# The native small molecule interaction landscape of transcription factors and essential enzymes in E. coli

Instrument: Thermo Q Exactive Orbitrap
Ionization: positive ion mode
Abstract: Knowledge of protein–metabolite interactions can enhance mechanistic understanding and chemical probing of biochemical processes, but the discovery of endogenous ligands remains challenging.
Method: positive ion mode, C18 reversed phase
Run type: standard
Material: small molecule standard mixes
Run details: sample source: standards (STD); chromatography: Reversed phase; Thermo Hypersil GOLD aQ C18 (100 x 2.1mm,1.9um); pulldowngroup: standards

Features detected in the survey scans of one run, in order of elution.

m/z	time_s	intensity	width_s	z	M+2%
510.508	428	4.7e4	7	-	-
341.267	428	4.4e4	10	-	-
551.517	429	1.8e5	18	1	-
573.497	429	5.6e4	14	-	-
644.494	429	4.3e4	11	-	-
433.331	429	4.0e4	6	-	-
366.373	430	9.8e4	5	-	-
343.507	431	4.2e4	19	-	-
185.153	431	3.7e4	6	-	-
695.443	432	9.6e4	6	-	-
367.338	432	7.7e4	57	-	-
439.340	432	6.0e4	65	-	-
442.408	432	5.6e4	38	-	-
334.170	432	4.6e4	14	-	-
453.356	432	4.3e4	11	-	-
193.159	432	4.1e4	4	-	-
315.308	433	3.4e5	72	-	-
453.442	433	3.1e5	9	1	-
351.306	433	2.4e5	4	-	-
647.459	433	1.9e5	22	1	-
692.523	433	1.6e5	134	-	-
430.914	433	1.4e5	6	-	-
362.926	433	1.2e5	20	-	-
443.299	433	8.3e4	43	-	-
565.522	433	6.9e4	21	-	-
547.470	433	4.9e4	5	-	-
501.376	433	4.1e4	36	-	-
332.322	433	3.7e4	7	-	-
609.292	434	1.1e5	8	-	-
636.533	434	8.0e4	125	-	-
694.527	434	5.2e4	10	-	-
155.107	434	4.6e4	11	-	-
241.253	434	4.6e4	6	-	-
879.745	434	4.5e4	11	-	-
531.387	434	4.2e4	11	-	-
407.313	434	4.0e4	11	-	-
618.589	435	6.7e4	20	-	-
671.468	435	5.7e4	8	-	-
638.656	436	4.2e5	24	1	-
679.449	436	4.2e5	6	1	-
405.304	436	1.1e5	5	-	-
696.474	436	7.2e4	4	-	-
701.431	436	7.1e4	4	-	-
233.153	436	5.7e4	5	-	-
624.643	436	4.5e4	10	-	-
205.970	436	4.2e4	14	-	-
393.371	436	4.0e4	10	-	-
310.310	437	3.1e5	35	-	-
651.651	437	2.0e5	19	1	-
421.330	437	1.2e5	11	-	-
310.300	437	1.0e5	106	-	-
309.326	437	9.5e4	32	-	-
429.373	437	7.6e4	9	-	-
463.377	437	7.2e4	17	-	-
335.256	437	5.2e4	11	-	-
591.584	437	5.2e4	12	-	-
183.138	437	3.7e4	6	-	-
903.904	438	1.3e5	15	1	-
693.525	438	1.3e5	41	-	-
386.334	438	1.1e5	95	-	-
315.156	438	4.5e4	8	-	-
325.236	438	4.0e4	10	-	-
647.423	439	1.6e5	7	1	-
561.486	439	1.6e5	13	-	-
627.286	439	8.3e4	6	-	-
275.164	439	5.0e4	49	-	-
568.577	439	3.9e4	12	-	-
666.687	440	6.6e4	24	-	-
439.380	440	4.5e4	13	-	-
546.488	441	1.6e5	85	-	-
670.467	441	6.2e4	4	-	-
633.544	441	5.3e4	4	-	-
191.179	441	4.7e4	51	-	-
211.094	441	4.2e4	26	-	-
337.272	441	4.1e4	6	-	-
566.213	442	4.2e5	8	1	38
270.315	442	2.5e5	23	-	-
413.363	442	1.5e5	106	-	-
661.536	442	1.0e5	90	-	-
379.282	442	7.1e4	24	-	-
513.269	442	6.9e4	132	-	-
341.158	442	3.7e4	6	-	-
340.358	444	2.5e5	6	-	-
605.300	444	1.6e5	8	-	-
481.154	445	3.4e5	5	1	-
443.141	445	2.9e5	5	1	-
221.084	445	2.0e5	5	-	-
239.095	445	1.7e5	5	-	-
295.103	445	1.5e5	6	-	-
649.402	445	1.3e5	8	-	-
225.043	445	1.1e5	5	-	-
281.051	445	9.0e4	9	-	-
770.589	445	5.4e4	37	-	-
221.190	445	4.0e4	6	-	-
303.309	445	3.7e4	9	-	-
660.533	446	1.9e5	118	-	-
479.482	446	1.9e5	12	1	-
753.428	446	7.3e4	17	-	-
389.268	446	5.2e4	36	-	-
942.582	447	1.5e5	6	-	-
575.501	447	8.9e4	13	-	-
732.202	447	8.3e4	4	-	-
549.523	447	7.3e4	12	-	-
346.348	447	7.3e4	110	-	-
519.139	447	7.3e4	5	-	-
271.319	447	4.8e4	10	-	-
223.206	447	4.5e4	21	-	-
291.194	447	3.8e4	18	-	-
447.346	448	2.3e5	9	1	-
897.774	448	1.2e5	96	-	-
469.330	448	9.6e4	11	-	-
567.536	448	7.5e4	15	-	-
477.392	448	6.1e4	9	-	-
435.345	448	4.3e4	6	-	-
271.227	448	4.2e4	17	-	-
581.526	449	2.2e5	9	1	-
579.547	449	1.8e5	11	1	-
601.529	449	7.3e4	30	-	-
281.266	449	4.6e4	33	-	-
367.357	449	4.5e4	7	-	-
467.876	449	4.2e4	6	-	-
611.599	449	4.2e4	12	-	-
369.353	449	3.9e4	11	-	-
223.133	449	3.9e4	4	-	-
619.565	449	3.9e4	8	-	-
407.388	449	3.8e4	5	-	-
382.318	450	4.8e4	6	-	-
380.304	450	3.4e4	8	-	-
301.292	451	1.2e5	78	-	-
603.507	451	6.4e4	15	-	-
316.312	451	6.3e4	67	-	-
247.242	451	3.6e4	4	-	-
372.347	452	1.5e5	28	-	-
398.353	452	8.0e4	67	-	-
425.362	452	6.6e4	13	-	-
547.491	452	6.3e4	77	-	-
241.204	452	5.7e4	48	-	-
167.143	452	4.3e4	28	-	-
205.970	452	4.3e4	16	-	-
368.388	454	7.3e4	4	-	-
424.379	454	7.1e4	4	-	-
179.143	455	3.9e4	10	-	-
589.519	455	3.9e4	7	-	-
431.373	456	7.9e4	74	-	-
160.953	456	4.5e4	49	-	-
265.105	456	4.5e4	8	-	-
453.356	456	4.5e4	38	-	-
167.070	457	4.9e4	159	-	-
321.131	457	4.4e4	7	-	-
163.075	457	4.1e4	8	-	-
223.094	457	4.1e4	8	-	-
281.295	458	4.5e4	13	-	-
334.171	458	4.4e4	14	-	-
609.601	459	2.2e5	9	1	-
503.456	459	1.8e5	8	1	-
531.408	459	9.0e4	7	-	-
321.277	459	8.9e4	16	-	-
898.777	459	4.5e4	47	-	-
277.141	459	3.9e4	13	-	-
356.306	459	3.8e4	8	-	-
510.312	460	3.9e5	20	1	-
614.572	460	7.4e4	20	-	-
429.262	460	6.6e4	91	-	-
309.168	460	5.0e4	69	-	-
341.267	460	4.9e4	7	-	-
607.564	460	4.8e4	20	-	-
917.016	460	4.2e4	5	-	-
155.107	460	4.1e4	8	-	-
397.350	461	3.0e5	68	-	-
586.437	461	1.3e5	5	-	-
235.206	461	5.3e4	9	-	-
512.504	461	4.8e4	45	-	-
782.644	461	3.9e4	7	-	-
346.339	462	3.2e5	109	-	-
619.527	462	3.1e5	17	1	-
299.294	462	2.9e5	9	1	-
579.534	462	2.6e5	14	1	-
896.770	462	2.1e5	99	-	-
902.728	462	1.5e5	84	-	-
640.231	462	1.4e5	7	-	-
655.318	462	1.3e5	5	-	-
603.532	462	1.2e5	17	-	-
327.307	462	9.0e4	98	-	-
903.905	462	5.2e4	8	-	-
167.143	462	5.0e4	22	-	-
428.381	463	1.2e5	86	-	-
670.438	463	7.7e4	7	-	-
383.370	463	7.6e4	104	-	-
683.435	463	7.1e4	5	-	-
449.361	463	6.4e4	19	-	-
661.576	463	5.5e4	12	-	-
531.387	463	4.9e4	16	-	-
888.982	463	4.5e4	6	-	-
259.245	464	8.3e4	125	-	-
281.051	464	6.8e4	8	-	-
225.043	464	6.4e4	6	-	-
227.128	464	6.2e4	216	-	-
712.487	464	6.0e4	5	-	-
235.133	464	5.0e4	20	-	-
555.173	465	4.0e5	6	1	27
653.644	465	3.9e5	88	-	-
533.191	465	3.5e5	6	1	34
647.364	465	3.3e5	9	1	-
221.084	465	2.1e5	6	-	-
369.122	465	2.0e5	7	-	-
239.095	465	1.8e5	6	-	-
443.141	465	1.0e5	5	-	-
295.103	465	9.9e4	6	-	-
517.159	465	8.4e4	4	-	-
343.172	465	7.4e4	21	3	-
726.502	465	6.9e4	5	-	-
287.277	465	5.6e4	80	-	-
341.323	465	5.4e4	46	-	-
193.159	465	4.8e4	30	-	-
349.182	465	4.7e4	24	-	-
414.366	465	4.5e4	14	-	-
325.272	465	3.8e4	27	-	-
439.381	465	3.5e4	11	-	-
251.164	466	4.3e4	46	-	-
238.083	466	4.0e4	9	-	-
607.391	467	1.4e5	14	1	-
269.137	467	5.7e4	74	-	-
609.582	467	5.5e4	11	-	-
473.345	467	5.4e4	80	-	-
303.309	467	5.2e4	26	-	-
369.353	467	5.2e4	10	-	-
573.520	467	4.7e4	6	-	-
658.293	468	1.0e5	6	-	-
255.123	468	6.8e4	226	-	-
239.163	468	5.4e4	94	-	-
712.301	468	5.4e4	4	-	-
207.174	468	4.9e4	31	-	-
191.179	468	4.8e4	28	-	-
371.334	469	1.3e5	115	-	-
302.144	469	7.1e4	109	-	-
655.649	469	6.0e4	15	-	-
221.190	469	5.0e4	21	-	-
307.189	469	4.8e4	75	-	-
225.111	469	4.4e4	31	-	-
489.313	469	4.2e4	8	-	-
247.169	469	3.9e4	28	-	-
677.335	470	1.7e5	5	-	-
760.233	471	2.9e5	5	-	-
610.561	471	8.4e4	14	-	-
368.388	471	7.6e4	5	-	-
495.489	471	6.2e4	4	-	-
323.220	471	4.7e4	55	-	-
309.241	471	3.7e4	14	-	-
643.372	472	1.7e5	15	1	-
631.538	472	8.0e4	23	-	-
459.404	473	4.5e4	37	-	-
201.073	473	3.8e4	9	-	-
521.529	474	1.4e5	11	1	-
607.578	474	8.0e4	22	-	-
623.387	474	7.4e4	6	-	-
321.131	474	4.6e4	11	-	-
211.094	474	4.3e4	23	-	-
347.183	474	4.2e4	7	-	-
465.392	474	4.2e4	5	-	-
297.083	474	3.9e4	5	-	-
376.341	474	3.8e4	14	-	-
901.725	475	2.2e5	93	-	-
609.558	475	1.9e5	19	-	-
177.993	475	4.8e4	11	-	-
197.118	475	4.6e4	11	-	-
235.133	475	4.5e4	21	-	-
341.323	476	5.5e4	12	-	-
223.094	476	4.2e4	16	-	-
161.096	476	3.8e4	7	-	-
353.157	476	3.7e4	5	-	-
770.589	476	3.7e4	6	-	-
903.731	477	4.6e4	46	-	-
183.138	477	4.4e4	41	-	-
311.220	477	3.8e4	11	-	-
155.107	478	4.8e4	14	-	-
309.241	478	4.3e4	14	-	-
531.387	478	3.7e4	8	-	-
275.164	479	3.9e4	18	-	-
167.070	481	4.7e4	24	-	-
177.127	481	3.9e4	9	-	-
299.258	482	4.5e4	45	-	-
335.256	483	4.8e4	21	-	-
430.914	484	1.2e5	10	-	-
362.926	484	1.0e5	13	-	-
193.131	484	7.2e4	46	-	-
315.156	484	5.0e4	47	-	-
257.151	484	4.6e4	11	-	-
349.182	484	4.0e4	4	-	-
329.158	484	3.5e4	9	-	-
254.247	485	1.0e5	8	-	-
396.420	485	5.3e4	4	-	-
325.272	485	4.3e4	13	-	-
221.190	485	3.8e4	16	-	-
554.562	486	2.4e5	6	1	-
567.555	486	9.6e4	7	-	-
629.192	487	1.2e5	5	1	-
583.597	487	7.1e4	30	-	-
369.122	487	5.6e4	7	-	-
281.266	487	5.0e4	18	-	-
167.143	487	4.8e4	10	-	-
235.206	487	4.6e4	7	-	-
645.580	488	8.4e4	25	-	-
192.972	488	7.0e4	191	-	-
328.320	488	3.5e4	7	-	-
595.586	489	6.1e4	21	-	-
291.273	489	4.6e4	22	-	-
449.305	489	4.5e4	6	-	-
324.281	489	4.2e4	7	-	-
683.349	490	1.0e5	6	-	-
327.326	491	8.8e4	6	-	-
311.257	491	5.1e4	64	-	-
782.939	491	4.5e4	4	-	-
318.241	491	4.4e4	25	-	-
245.078	491	4.0e4	14	-	-
607.614	492	6.5e4	17	-	-
737.575	492	5.4e4	14	-	-
294.957	492	4.3e4	21	-	-
321.131	493	4.8e4	6	-	-
427.379	495	3.3e5	97	-	-
710.285	495	2.3e5	6	-	-
535.520	495	8.3e4	15	-	-
755.622	495	7.4e4	105	-	-
267.120	495	6.6e4	109	-	-
830.729	496	1.0e5	42	-	-
327.337	496	8.9e4	28	-	-
513.233	496	8.1e4	97	-	-
755.570	496	7.8e4	116	-	-
870.507	496	7.7e4	38	-	-
389.326	496	7.4e4	135	-	-
307.224	496	7.3e4	49	-	-
728.604	496	7.1e4	98	-	-
255.159	496	6.7e4	116	-	-
531.387	496	6.5e4	15	-	-
262.238	496	6.2e4	35	-	-
283.153	496	6.1e4	134	-	-
223.132	496	6.1e4	4	-	-
467.875	496	6.0e4	14	-	-
874.967	496	5.8e4	5	-	-
341.323	496	5.6e4	6	-	-
638.308	496	5.5e4	26	-	-
253.180	496	5.3e4	76	-	-
767.376	497	2.2e5	6	1	-
677.466	497	2.0e5	6	1	-
748.539	497	1.6e5	8	-	-
781.638	497	1.5e5	104	1	-
753.351	497	1.3e5	6	-	-
761.383	497	1.2e5	4	-	-
663.897	497	1.1e5	6	-	-
741.465	497	1.1e5	9	-	-
441.267	497	6.7e4	9	-	-
337.272	497	6.5e4	10	-	-
323.146	497	5.5e4	49	-	-
495.265	498	3.6e5	5	-	-
383.140	498	2.3e5	6	-	-
439.203	498	2.2e5	6	-	-
551.327	498	1.7e5	9	-	-
804.379	498	1.5e5	6	1	-
754.619	498	1.4e5	76	-	-
251.046	498	1.4e5	7	-	-
762.382	498	1.0e5	5	-	-
743.395	498	1.0e5	4	-	-
803.447	498	9.8e4	8	-	-
670.411	498	9.2e4	5	-	-
762.558	498	8.9e4	7	-	-
590.196	498	7.3e4	17	-	-
795.654	498	7.0e4	92	-	-
768.634	498	6.9e4	94	-	-
791.499	498	6.8e4	4	-	-
903.730	498	6.7e4	8	-	-
637.588	498	6.7e4	15	-	-
193.159	498	6.3e4	35	-	-
655.648	498	6.1e4	28	-	-
160.953	498	5.5e4	26	-	-
349.182	498	5.5e4	11	-	-
369.188	498	5.4e4	8	-	-
179.143	498	5.0e4	17	-	-
341.267	498	4.8e4	33	-	-
701.410	499	2.4e5	6	-	-
753.419	499	1.8e5	5	-	-
669.459	499	9.8e4	6	-	-
659.595	499	7.9e4	6	-	-
885.787	499	6.3e4	7	-	-
587.310	499	5.6e4	8	-	-
353.157	499	5.5e4	11	-	-
732.617	499	5.2e4	21	-	-
309.241	499	5.2e4	17	-	-
381.188	499	4.9e4	38	-	-
312.316	500	2.3e5	26	-	-
273.261	500	9.6e4	14	-	-
484.472	500	9.5e4	25	-	-
225.185	500	7.0e4	178	-	-
334.170	500	6.0e4	11	-	-
181.159	500	5.6e4	141	-	-
191.107	500	5.0e4	125	-	-
945.046	500	4.5e4	13	-	-
551.502	501	8.7e4	53	-	-
907.954	501	4.7e4	9	-	-
654.647	502	2.1e5	93	-	-
545.501	502	2.0e5	8	1	-
357.355	502	8.5e4	132	-	-
